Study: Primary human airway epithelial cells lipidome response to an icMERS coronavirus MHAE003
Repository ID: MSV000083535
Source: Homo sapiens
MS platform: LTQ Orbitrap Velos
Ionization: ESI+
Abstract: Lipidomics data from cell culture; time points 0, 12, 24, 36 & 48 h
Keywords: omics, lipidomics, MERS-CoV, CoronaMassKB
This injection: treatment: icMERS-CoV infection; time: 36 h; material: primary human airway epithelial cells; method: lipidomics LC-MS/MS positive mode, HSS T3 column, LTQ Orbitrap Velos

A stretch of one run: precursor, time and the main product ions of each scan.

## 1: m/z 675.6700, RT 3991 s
Big peaks, above 20% of base peak: [619.7676; 656.9484; 657.8459]
Mid-size peaks, 5-20%: [293.3607; 505.6510; 562.6662; 617.0583; 618.7426; 629.8194; 639.7666; 658.8268]
Small peaks, below 5%: [349.3686; 601.8492; 615.8720; 617.8502; 643.8999]

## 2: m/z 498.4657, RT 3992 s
Big peaks, above 20% of base peak: [442.6548; 479.7467; 480.8127]

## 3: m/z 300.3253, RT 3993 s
Big peaks, above 20% of base peak: [149.1609; 178.2216; 201.2583; 212.2240; 264.3215; 268.7149]
Mid-size peaks, 5-20%: [54.9861; 86.1077; 97.0564; 105.0247; 224.2737; 235.1405]

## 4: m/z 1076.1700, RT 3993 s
Big peaks, above 20% of base peak: [524.5757; 525.5796; 526.5829; 550.5916; 551.5947; 552.6049]
Mid-size peaks, 5-20%: [296.3311; 473.3494]
Small peaks, below 5%: [129.8944; 268.2982; 272.2952; 297.3336; 300.3252; 445.3187; 471.3290; 487.3636; 489.3427; 506.5630; 517.3798; 533.5845]

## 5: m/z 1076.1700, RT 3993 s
Big peaks, above 20% of base peak: [524.7506; 525.7489; 526.7471; 550.8003; 551.7771; 552.7484]
Small peaks, below 5%: [473.5064; 489.4817; 553.4940; 1058.2462]

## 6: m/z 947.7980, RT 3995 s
Big peaks, above 20% of base peak: [550.8339; 929.2235; 930.1388]
Mid-size peaks, 5-20%: [577.8173; 578.8712; 871.9961; 885.2651; 888.1370; 889.2217; 890.1201; 912.2485; 913.2747; 916.0676]
Small peaks, below 5%: [607.7880; 615.6997; 821.4326; 846.0725; 860.2161; 866.2743; 884.1671; 902.2751; 931.1664]

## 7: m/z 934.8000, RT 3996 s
Big peaks, above 20% of base peak: [577.7340; 589.6895; 615.7565; 853.9579; 872.0078; 900.1138; 917.0667]
Mid-size peaks, 5-20%: [519.7136; 587.7529; 605.7863; 617.8220; 757.8817; 856.0009; 882.0105; 884.0525; 899.1340; 901.1294; 916.1473; 917.9303]
Small peaks, below 5%: [633.8815; 802.9799; 875.0731]

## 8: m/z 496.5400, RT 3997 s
Big peaks, above 20% of base peak: [436.6552; 440.5243; 478.7492]
Mid-size peaks, 5-20%: [479.7313]

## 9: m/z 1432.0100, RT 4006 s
Big peaks, above 20% of base peak: [734.7537; 821.9879; 825.6670; 829.8955; 831.6877; 838.7433; 841.7550; 844.9020; 860.0734; 906.4852; 922.0594; 954.2421; 980.0740; 1035.6508; 1180.4722; 1196.2032; 1314.3606; 1358.6033; 1365.5355; 1396.4648; 1414.6389; 1415.9031]

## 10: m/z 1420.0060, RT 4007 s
Big peaks, above 20% of base peak: [347.3354; 409.6583; 575.9205; 798.1134; 824.2678; 843.9594; 849.8127; 870.8628; 872.8225; 901.1311; 975.2129; 1066.2924; 1083.1378; 1249.0992; 1279.8102; 1281.6506; 1291.2659; 1303.7949; 1329.5033; 1361.3550; 1389.9146; 1403.5280]

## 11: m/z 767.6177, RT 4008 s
Big peaks, above 20% of base peak: [709.8820; 711.8359; 749.0773; 749.9751]
Mid-size peaks, 5-20%: [513.6709; 515.6656; 539.6324; 636.9361; 650.9713; 655.8165; 663.1207; 664.0614; 693.1223; 693.8278; 706.9786; 707.8611; 708.9037; 711.0111; 723.9198; 732.1344; 733.0043; 750.8934]

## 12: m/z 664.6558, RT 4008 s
Big peaks, above 20% of base peak: [609.6158; 646.9592; 647.9167]
Mid-size peaks, 5-20%: [548.8271; 553.5775; 608.4600; 630.8205; 648.9907]

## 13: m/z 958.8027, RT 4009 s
Big peaks, above 20% of base peak: [906.1095; 908.0284; 924.0576; 941.1003]
Mid-size peaks, 5-20%: [575.7903; 577.7985; 603.7639; 613.6508; 625.7085; 629.7311; 639.6785; 641.7791; 659.8228; 878.1033; 879.9830; 896.0006; 901.1433; 925.1464; 940.2240; 942.1049]
Small peaks, below 5%: [601.8415; 615.8032]

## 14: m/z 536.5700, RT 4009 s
Big peaks, above 20% of base peak: [503.2504; 518.7402; 519.3810]
Mid-size peaks, 5-20%: [200.2138; 281.1392; 517.7662]

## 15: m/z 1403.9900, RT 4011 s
Big peaks, above 20% of base peak: [448.3714; 552.9354; 575.6737; 603.7306; 621.7889; 643.7887; 777.8584; 787.9154; 825.5887; 842.9945; 1042.4902; 1132.2743; 1202.0981; 1218.1016; 1263.0538; 1273.5370; 1292.7363; 1322.3088; 1346.4673; 1371.5314; 1386.4807; 1392.4053]

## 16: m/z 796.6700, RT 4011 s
Big peaks, above 20% of base peak: [184.0729; 778.7152]
Mid-size peaks, 5-20%: [109.1008; 154.0317; 327.9970; 414.8929; 536.5691; 556.9752; 629.5295; 745.4952; 761.9661]
Small peaks, below 5%: [138.8566; 179.8826; 292.9970; 371.1859; 395.3720; 409.7102; 496.4219]

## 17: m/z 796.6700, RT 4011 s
Big peaks, above 20% of base peak: [655.9097; 740.9233; 751.8141; 763.7999; 779.0476; 780.0132]
Mid-size peaks, 5-20%: [184.2294; 523.7222; 528.6337; 628.8467; 666.0098; 680.0242; 684.9646; 709.8983; 737.2227; 737.9747; 739.2136; 740.1553; 760.8646; 778.1473]
Small peaks, below 5%: [679.2960; 685.5884]

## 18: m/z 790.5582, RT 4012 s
Big peaks, above 20% of base peak: [605.7838]
Mid-size peaks, 5-20%: [184.1720; 606.4764; 771.9956; 773.0068]
Small peaks, below 5%: [185.2194; 576.7891; 733.0375; 733.9016; 734.9144; 773.9607]

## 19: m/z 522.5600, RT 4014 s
Big peaks, above 20% of base peak: [504.6824]

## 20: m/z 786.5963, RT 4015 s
Big peaks, above 20% of base peak: [184.1795; 767.9979; 768.9817]
Mid-size peaks, 5-20%: [364.4196; 392.4509; 550.8271; 571.6415; 726.9028; 769.9082]
Small peaks, below 5%: [491.6795; 504.6775; 519.7307; 522.6740; 545.7090; 645.9198; 670.0789; 725.9941; 727.9437; 728.9674; 729.9476; 750.1581; 751.0369]

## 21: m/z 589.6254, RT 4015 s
Big peaks, above 20% of base peak: [571.7709]
Mid-size peaks, 5-20%: [553.6882; 570.9005; 572.7477]
Small peaks, below 5%: [123.1400; 151.1727; 179.2017; 193.2478; 253.1337; 263.2820; 281.3479; 476.7736; 487.7223; 491.6511; 505.7360; 519.8002; 531.7112; 533.6624; 543.7851; 547.7923; 557.8358; 561.7906]

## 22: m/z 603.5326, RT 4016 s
Big peaks, above 20% of base peak: [95.0856; 97.1013; 109.1013; 121.1012; 123.1169; 135.1168; 265.2526; 603.5413]
Mid-size peaks, 5-20%: [93.0700; 107.0856; 111.1169; 137.1325; 149.1324; 151.1480; 163.1480; 165.1637; 247.2418]
Small peaks, below 5%: [99.0806; 113.0962; 125.1326; 153.1273; 177.1636]

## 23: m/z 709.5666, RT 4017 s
Big peaks, above 20% of base peak: [597.4424; 653.5045]
Mid-size peaks, 5-20%: [709.5669]
Small peaks, below 5%: [541.3798]

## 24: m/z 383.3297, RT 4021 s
Big peaks, above 20% of base peak: [327.1782; 365.4431]
Mid-size peaks, 5-20%: [253.2707; 257.3141; 323.3269; 364.6712; 366.3727]
Small peaks, below 5%: [175.1961; 215.1869; 229.2837]

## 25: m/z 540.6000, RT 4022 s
Big peaks, above 20% of base peak: [521.9058]
Mid-size peaks, 5-20%: [522.9005]

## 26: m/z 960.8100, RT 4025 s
Big peaks, above 20% of base peak: [577.8480; 641.7731; 880.1484; 898.1591; 908.1337; 910.0863; 926.0997; 942.2513; 943.2007; 944.1273]
Mid-size peaks, 5-20%: [603.8425; 605.8856; 615.7103; 627.8143; 631.8340; 643.7769; 882.1189; 900.2675; 901.1687; 903.2020; 925.2225; 927.1361]

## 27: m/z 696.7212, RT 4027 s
Big peaks, above 20% of base peak: [468.6958; 678.9573]
Mid-size peaks, 5-20%: [422.6725; 438.6627; 482.6784; 678.0353; 679.8455]
Small peaks, below 5%: [436.7107; 450.7285; 496.7123; 510.7330; 594.8672; 608.9683; 622.9174; 634.9227; 636.9238; 639.7926; 640.8303; 650.9490; 660.9764; 661.9198; 662.9838]

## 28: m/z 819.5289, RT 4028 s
Big peaks, above 20% of base peak: [322.1205; 445.6699; 634.9119; 800.9977; 802.0078; 802.8126]
Mid-size peaks, 5-20%: [184.1332; 446.4219; 464.3775; 563.7442; 632.8949; 633.9099; 664.6862; 759.2472; 760.1006; 761.8767; 763.8893; 774.1025]
Small peaks, below 5%: [562.8158; 567.5797; 761.0999; 784.0120]

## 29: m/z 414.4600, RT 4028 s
Big peaks, above 20% of base peak: [282.3153; 283.3185; 285.3340; 300.3257; 301.3289; 302.3322; 414.4572]
Mid-size peaks, 5-20%: [284.3242; 286.3373]
Small peaks, below 5%: [100.1119; 114.1278; 269.3047; 369.4276]

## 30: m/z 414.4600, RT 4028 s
Big peaks, above 20% of base peak: [144.1608; 214.1685; 287.2971; 303.3449; 367.8098]
Mid-size peaks, 5-20%: [352.2733]

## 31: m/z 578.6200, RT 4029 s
Big peaks, above 20% of base peak: [480.7345; 559.7934; 560.8174; 561.7968]
Mid-size peaks, 5-20%: [503.7626; 519.7539; 520.7693; 521.7554; 522.6534; 535.7786; 536.8250; 541.8431; 542.7983; 543.7867; 545.7629; 546.8728]

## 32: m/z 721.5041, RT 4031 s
Big peaks, above 20% of base peak: [184.0730]
Mid-size peaks, 5-20%: [185.0765]
Small peaks, below 5%: [95.0854; 97.1010; 111.1165; 123.1166; 124.9999; 138.1271; 173.0920; 620.6320; 621.6237; 702.7549]

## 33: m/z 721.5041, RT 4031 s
Big peaks, above 20% of base peak: [184.1427; 662.9498; 702.9204; 703.9805]
Mid-size peaks, 5-20%: [185.0183; 563.7983; 579.8315; 580.8602; 590.7943; 620.8557; 621.9192; 649.0309; 660.9340; 661.9969; 663.8890; 665.9075; 675.9933; 685.0203; 685.9276; 686.9070; 704.9589]
Small peaks, below 5%: [658.0662]

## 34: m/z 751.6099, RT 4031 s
Big peaks, above 20% of base peak: [695.7449]
Mid-size peaks, 5-20%: [639.6798]
Small peaks, below 5%: [541.5815; 555.6439; 569.6353; 583.5655; 597.6530; 611.7699; 625.6840; 653.6573; 662.9714; 663.9907; 667.7083; 681.7144; 694.0116; 696.4485; 703.9871; 708.7886; 732.9973; 733.9631; 734.9655]

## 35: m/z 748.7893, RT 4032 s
Big peaks, above 20% of base peak: [700.9980; 701.9917; 730.9940]
Mid-size peaks, 5-20%: [184.1830; 607.8046; 730.0192; 731.9706]
Small peaks, below 5%: [185.0702; 425.6520; 479.7180; 493.7584; 576.9224; 606.8404; 686.0482; 688.8950; 690.9076; 691.9584; 692.8717; 703.0812; 713.0059; 713.9414; 717.0111]

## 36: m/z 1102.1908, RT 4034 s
Big peaks, above 20% of base peak: [538.8867; 550.7837; 551.8470; 552.8257; 564.9043]
Mid-size peaks, 5-20%: [473.6536; 501.6504; 514.5695; 515.6154; 517.6302; 524.8397; 569.7697; 578.8868; 835.9307; 1084.3416]
Small peaks, below 5%: [541.4889; 543.7816; 553.9904; 604.7473; 764.0203; 970.2858; 971.8917]

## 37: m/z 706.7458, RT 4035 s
Big peaks, above 20% of base peak: [184.0731]
Mid-size peaks, 5-20%: [95.0854; 124.9998; 706.7398]
Small peaks, below 5%: [97.1012; 104.1073; 109.1012; 111.1172; 121.1008; 123.1167; 135.1167; 137.1322; 185.0769; 262.2154; 296.3315; 338.3768; 352.3908; 356.3878; 370.3676; 385.2361; 398.3976; 688.7351]

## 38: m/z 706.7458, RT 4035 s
Big peaks, above 20% of base peak: [184.1609; 687.9755; 688.9155; 689.8983]
Mid-size peaks, 5-20%: [648.9054; 670.9702]
Small peaks, below 5%: [385.4182; 565.8013; 580.7041; 594.5743; 632.9023; 643.7292; 646.8492; 648.0830; 649.8035; 650.8578; 660.8623; 661.9529; 672.0010; 672.9513; 678.0299; 678.9755]

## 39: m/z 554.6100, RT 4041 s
Big peaks, above 20% of base peak: [296.3314; 297.3347; 535.6009; 554.6144]
Mid-size peaks, 5-20%: [298.3380; 301.3293; 536.6049]
Small peaks, below 5%: [283.3190; 300.3260]

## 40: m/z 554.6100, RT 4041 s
Big peaks, above 20% of base peak: [536.0101]
Mid-size peaks, 5-20%: [536.9979]
Small peaks, below 5%: [298.2788]

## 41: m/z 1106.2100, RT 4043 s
Big peaks, above 20% of base peak: [552.6068; 553.6101; 554.6134]
Small peaks, below 5%: [296.3310; 297.3341]

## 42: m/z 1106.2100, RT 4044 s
Big peaks, above 20% of base peak: [552.9547; 553.8403; 554.7349]
Small peaks, below 5%: [555.5983]

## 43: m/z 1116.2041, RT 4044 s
Big peaks, above 20% of base peak: [552.6068; 564.6063]
Mid-size peaks, 5-20%: [487.3649; 527.3954]
Small peaks, below 5%: [139.0814; 221.9343; 265.7754; 269.9415; 296.3312; 416.3810; 434.4311; 436.4149; 459.2026; 528.3962; 529.4105; 648.9637; 891.8199; 1015.1119]

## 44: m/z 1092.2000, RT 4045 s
Big peaks, above 20% of base peak: [538.5909; 539.5943; 540.5976; 552.6068; 553.6100; 554.6135]
Mid-size peaks, 5-20%: [296.3306]
Small peaks, below 5%: [282.3149; 297.3345; 521.5830; 536.6041]

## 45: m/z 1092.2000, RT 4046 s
Big peaks, above 20% of base peak: [538.8447; 539.8085; 540.7950; 552.8463; 553.8076; 554.8025]

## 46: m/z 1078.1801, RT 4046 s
Big peaks, above 20% of base peak: [524.5756; 525.5793; 526.5825; 552.6070; 553.6102; 554.6136]
Mid-size peaks, 5-20%: [296.3309]
Small peaks, below 5%: [268.3002; 269.3022; 297.3341; 507.5695; 517.3752; 535.5975; 538.5939; 539.5950; 540.5984]

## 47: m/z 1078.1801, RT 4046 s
Big peaks, above 20% of base peak: [524.8263; 525.8109; 526.7932; 552.8383; 553.8254; 554.8251]
Small peaks, below 5%: [517.6062; 538.8413; 539.8521; 1060.1198]

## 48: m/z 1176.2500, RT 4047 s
Big peaks, above 20% of base peak: [622.9418; 623.9165; 624.9133]
Mid-size peaks, 5-20%: [552.8207; 553.8550; 554.8361]
Small peaks, below 5%: [626.2665]

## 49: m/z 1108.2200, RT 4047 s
Big peaks, above 20% of base peak: [297.3343; 553.6105; 554.6136; 555.6171]
Mid-size peaks, 5-20%: [296.3309; 298.3371; 552.6066; 556.6201]
Small peaks, below 5%: [93.0726; 237.0180; 257.8516; 301.3315; 302.3372; 522.5808; 535.6040; 536.6004; 537.6044; 638.2906; 687.5738; 771.1215; 832.9621; 869.3493]

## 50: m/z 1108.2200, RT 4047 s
Big peaks, above 20% of base peak: [553.8538; 554.8251; 555.8176]
Mid-size peaks, 5-20%: [552.8671; 556.8191]
Small peaks, below 5%: [557.6277]

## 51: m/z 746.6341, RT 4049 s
Big peaks, above 20% of base peak: [552.8464]
Mid-size peaks, 5-20%: [184.1695; 605.7629; 729.0415]
Small peaks, below 5%: [553.4732; 554.0771; 687.0125; 728.1229; 729.9045]

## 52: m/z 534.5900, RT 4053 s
Big peaks, above 20% of base peak: [256.7093; 286.2086; 312.6641; 325.7658; 326.8620; 339.7663; 340.6622; 424.0812; 461.2383; 479.5546; 507.4691; 517.9370]
Mid-size peaks, 5-20%: [280.2609; 292.6861; 294.3237; 309.6780; 311.0898; 338.3826; 451.7814; 488.7794; 517.2789; 519.3996]

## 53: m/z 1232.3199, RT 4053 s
Big peaks, above 20% of base peak: [552.6061; 680.7272]
Mid-size peaks, 5-20%: [296.3305; 352.3943; 368.3870; 534.5840; 566.0682; 679.7054]
Small peaks, below 5%: [101.1170; 278.1485; 378.3874; 396.4346; 450.6819; 597.6923; 860.0332; 1094.3993; 1159.9384; 1204.1177]

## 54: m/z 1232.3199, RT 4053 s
Big peaks, above 20% of base peak: [679.9493; 680.9506]
Mid-size peaks, 5-20%: [552.7959; 678.9385]
Small peaks, below 5%: [553.8025; 682.3400]

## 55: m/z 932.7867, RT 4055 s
Big peaks, above 20% of base peak: [577.6679; 641.8352; 880.0560; 882.0083; 897.9869; 915.1147; 915.9901]
Mid-size peaks, 5-20%: [578.7762; 603.7233; 605.8353; 613.7340; 615.8305; 631.8005; 633.7781; 659.9048; 678.8138; 733.0331; 870.0624; 875.1251; 877.0765; 899.1029; 914.1674]

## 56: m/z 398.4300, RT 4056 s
Big peaks, above 20% of base peak: [300.3257; 328.3571]
Mid-size peaks, 5-20%: [282.3155; 398.4352]
Small peaks, below 5%: [118.1225; 310.3463]

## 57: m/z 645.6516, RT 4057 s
Big peaks, above 20% of base peak: [627.8864]
Mid-size peaks, 5-20%: [323.3683; 393.4726; 477.6597; 491.6683; 505.7319; 519.6842; 533.7310; 547.7631; 561.7818; 575.8098; 587.8465; 589.8713; 609.9266; 626.9046]
Small peaks, below 5%: [417.6514; 487.7559; 501.7536; 529.7811; 543.7238; 599.8347; 628.8750]

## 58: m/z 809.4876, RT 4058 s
Big peaks, above 20% of base peak: [340.0900; 750.8612; 753.8856; 791.1462; 792.1010; 792.7860]
Mid-size peaks, 5-20%: [249.1136; 361.7637; 626.7675; 685.9418; 749.8290]
Small peaks, below 5%: [276.2456; 291.2958; 335.6858; 436.8157; 547.7032; 552.8544; 579.7259; 668.8597; 684.0288; 749.1367; 793.5779]

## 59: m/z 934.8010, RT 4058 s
Big peaks, above 20% of base peak: [577.7809; 605.7563; 615.6635; 617.7238; 882.0908; 884.0278; 900.0490; 916.0656; 917.1180]
Mid-size peaks, 5-20%: [551.8047; 552.9205; 578.7694; 579.8157; 601.7412; 603.7704; 626.7482; 627.7740; 652.7449; 876.1403; 883.1686; 899.4039; 918.0731]

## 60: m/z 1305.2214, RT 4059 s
Big peaks, above 20% of base peak: [553.0212; 692.8213; 702.8381; 728.8607; 753.1626; 754.0620; 1033.3245; 1099.4369; 1199.3892; 1245.3903; 1255.6570; 1262.5630; 1273.4558; 1286.8916; 1287.5959; 1288.4495]
Mid-size peaks, 5-20%: [694.2118; 700.7589; 727.7495; 786.8728; 1075.4153; 1193.4420]

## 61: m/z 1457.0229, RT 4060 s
Big peaks, above 20% of base peak: [552.9982; 603.8867; 605.9252; 835.7122; 852.8169; 853.9114; 854.7900; 879.1769; 879.9747; 880.8130; 882.9537; 905.3094; 1177.1288; 1440.7286]
Mid-size peaks, 5-20%: [606.7795; 861.8317; 865.7245; 874.6292; 1065.3633; 1169.5538; 1399.8657; 1439.6534]

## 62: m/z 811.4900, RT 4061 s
Big peaks, above 20% of base peak: [417.6980; 435.6874; 794.1438; 794.8075]
Mid-size peaks, 5-20%: [340.3559; 341.2331; 342.2052; 435.0283; 553.7740; 639.8940; 644.9265; 751.9191; 752.8179; 754.9609; 792.9259]
Small peaks, below 5%: [184.1340; 529.5201; 573.8212; 698.9265; 755.9463; 779.9873; 801.8951]

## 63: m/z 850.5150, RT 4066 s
Big peaks, above 20% of base peak: [550.9231; 552.8533; 576.7185; 577.7745; 791.9515; 794.0857; 794.9985; 832.0916; 833.0195]
Mid-size peaks, 5-20%: [495.7566; 551.9011; 607.9371; 709.8854; 737.9031; 738.9883; 791.0492; 792.9634; 808.0223; 815.0612; 816.0282; 819.3273; 833.8455]
